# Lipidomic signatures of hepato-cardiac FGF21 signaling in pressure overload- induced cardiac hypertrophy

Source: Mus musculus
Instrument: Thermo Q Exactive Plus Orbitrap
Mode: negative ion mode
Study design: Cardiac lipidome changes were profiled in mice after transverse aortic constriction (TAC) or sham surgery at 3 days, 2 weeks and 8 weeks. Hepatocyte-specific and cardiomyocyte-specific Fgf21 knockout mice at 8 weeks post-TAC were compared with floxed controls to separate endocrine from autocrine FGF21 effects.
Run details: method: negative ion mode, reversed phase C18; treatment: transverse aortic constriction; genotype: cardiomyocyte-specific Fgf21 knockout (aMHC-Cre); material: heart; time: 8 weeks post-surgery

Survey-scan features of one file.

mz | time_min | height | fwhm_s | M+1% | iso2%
906.6248 | 9.99 | 3.5e5 | 13 | 64 | 20
258.9009 | 9.99 | 2.5e5 | 41 | - | -
780.5560 | 10.01 | 4.1e5 | 12 | 51 | 15
201.8582 | 10.01 | 3.9e5 | 40 | - | -
198.8636 | 10.01 | 2.0e5 | 40 | - | -
227.9067 | 10.01 | 1.4e5 | 19 | - | -
762.5457 | 10.01 | 8.0e4 | 13 | 48 | -
301.8665 | 10.01 | 7.9e4 | 29 | - | -
209.0035 | 10.01 | 6.7e4 | 43 | - | -
242.8234 | 10.02 | 3.7e5 | 36 | - | -
752.5617 | 10.02 | 3.1e5 | 10 | 54 | -
815.6017 | 10.02 | 1.7e5 | 16 | 27 | -
925.4920 | 10.05 | 9.8e4 | 10 | 52 | -
876.4869 | 10.05 | 8.1e4 | 12 | 62 | -
840.6130 | 10.06 | 4.3e5 | 15 | 50 | -
814.5983 | 10.06 | 3.4e5 | 16 | - | -
368.9997 | 10.06 | 7.6e4 | 31 | - | -
247.8238 | 10.08 | 1.1e5 | 40 | - | -
756.5560 | 10.08 | 6.2e4 | 9 | - | -
293.1796 | 10.08 | 6.2e4 | 29 | - | -
622.5423 | 10.09 | 1.4e5 | 8 | 59 | -
241.8252 | 10.09 | 7.2e4 | 36 | - | -
303.8666 | 10.09 | 6.1e4 | 24 | - | -
333.8568 | 10.10 | 3.0e5 | 40 | - | -
842.6200 | 10.10 | 6.4e4 | 15 | - | -
334.8557 | 10.12 | 3.6e5 | 37 | - | -
212.9974 | 10.12 | 7.7e4 | 51 | - | -
245.8159 | 10.12 | 6.7e4 | 39 | - | -
943.4895 | 10.12 | 6.6e4 | 10 | - | -
178.8577 | 10.13 | 1.8e5 | 4 | - | -
304.8662 | 10.13 | 1.1e5 | 38 | - | -
176.8583 | 10.13 | 9.0e4 | 4 | - | -
245.8243 | 10.14 | 3.7e5 | 39 | - | -
248.8257 | 10.14 | 3.4e5 | 40 | - | -
221.1290 | 10.14 | 1.3e5 | 94 | - | -
230.9881 | 10.14 | 6.2e4 | 7 | - | -
861.5468 | 10.14 | 6.0e4 | 7 | - | -
338.8582 | 10.15 | 2.0e5 | 40 | - | -
207.8778 | 10.15 | 1.6e5 | 41 | - | -
205.8770 | 10.15 | 1.1e5 | 30 | - | -
204.8782 | 10.15 | 1.1e5 | 43 | - | -
259.9011 | 10.15 | 7.1e4 | 38 | - | -
190.0864 | 10.15 | 6.2e4 | 7 | - | -
940.4869 | 10.16 | 1.1e5 | 10 | - | -
211.8493 | 10.16 | 6.3e4 | 17 | - | -
941.4855 | 10.17 | 2.8e5 | 12 | 58 | -
892.4814 | 10.17 | 2.2e5 | 10 | 54 | 19
860.5445 | 10.17 | 1.1e5 | 10 | - | -
867.6329 | 10.17 | 9.8e4 | 14 | - | -
295.0014 | 10.17 | 6.2e4 | 104 | - | -
657.0567 | 10.17 | 6.1e4 | 68 | - | -
181.0860 | 10.17 | 6.0e4 | 21 | - | -
330.8577 | 10.19 | 2.9e5 | 38 | - | -
178.8578 | 10.19 | 1.7e5 | 12 | - | -
730.5403 | 10.19 | 1.1e5 | 20 | - | -
244.8292 | 10.19 | 6.3e4 | 33 | - | -
771.5655 | 10.19 | 6.3e4 | 11 | - | -
800.4551 | 10.19 | 6.3e4 | 8 | - | -
866.6295 | 10.21 | 1.8e5 | 16 | - | -
183.8552 | 10.21 | 7.3e4 | 35 | - | -
152.9957 | 10.21 | 7.3e4 | 98 | - | -
302.8654 | 10.21 | 7.0e4 | 39 | - | -
335.8568 | 10.24 | 2.0e5 | 40 | - | -
369.0361 | 10.24 | 6.5e4 | 42 | - | -
298.8674 | 10.24 | 6.4e4 | 38 | - | -
332.8561 | 10.25 | 2.1e5 | 38 | - | -
201.8791 | 10.25 | 1.0e5 | 45 | - | -
243.9530 | 10.25 | 8.9e4 | 27 | - | -
818.5721 | 10.26 | 2.7e5 | 10 | 58 | -
746.5507 | 10.26 | 1.3e5 | 10 | 47 | -
736.5724 | 10.26 | 8.9e4 | 9 | - | -
289.0117 | 10.26 | 6.3e4 | 38 | - | -
210.8480 | 10.28 | 8.8e4 | 12 | - | -
176.8583 | 10.28 | 8.1e4 | 5 | - | -
818.5334 | 10.32 | 1.1e5 | 8 | 52 | -
899.4748 | 10.34 | 3.9e5 | 10 | 45 | 16
889.4458 | 10.34 | 7.8e4 | 6 | - | -
852.4765 | 10.34 | 7.1e4 | 10 | - | -
230.9876 | 10.34 | 6.0e4 | 8 | - | -
158.0811 | 10.35 | 4.3e5 | 245 | - | -
1027.8675 | 10.36 | 7.5e4 | 21 | - | -
856.6086 | 10.38 | 3.0e5 | 10 | - | -
898.4765 | 10.38 | 1.3e5 | 11 | - | -
932.6399 | 10.38 | 7.0e4 | 9 | 67 | -
850.4708 | 10.39 | 3.5e5 | 13 | 51 | -
861.5944 | 10.39 | 1.5e5 | 50 | - | -
926.4267 | 10.39 | 8.4e4 | 9 | 58 | 108
866.4662 | 10.40 | 9.8e4 | 8 | 47 | -
726.6467 | 10.42 | 1.2e5 | 14 | - | -
161.8883 | 10.42 | 9.4e4 | 87 | - | -
315.0078 | 10.42 | 7.4e4 | 112 | - | -
925.4265 | 10.42 | 6.7e4 | 9 | - | -
160.8876 | 10.42 | 6.0e4 | 19 | - | -
743.5975 | 10.43 | 2.0e5 | 9 | - | -
843.5935 | 10.44 | 3.3e5 | 49 | - | -
743.6114 | 10.44 | 2.5e5 | 13 | 45 | -
917.6073 | 10.44 | 2.1e5 | 13 | 58 | 21
164.8880 | 10.44 | 1.4e5 | 93 | - | -
793.6006 | 10.44 | 9.8e4 | 14 | - | -
948.4427 | 10.44 | 6.3e4 | 8 | - | -
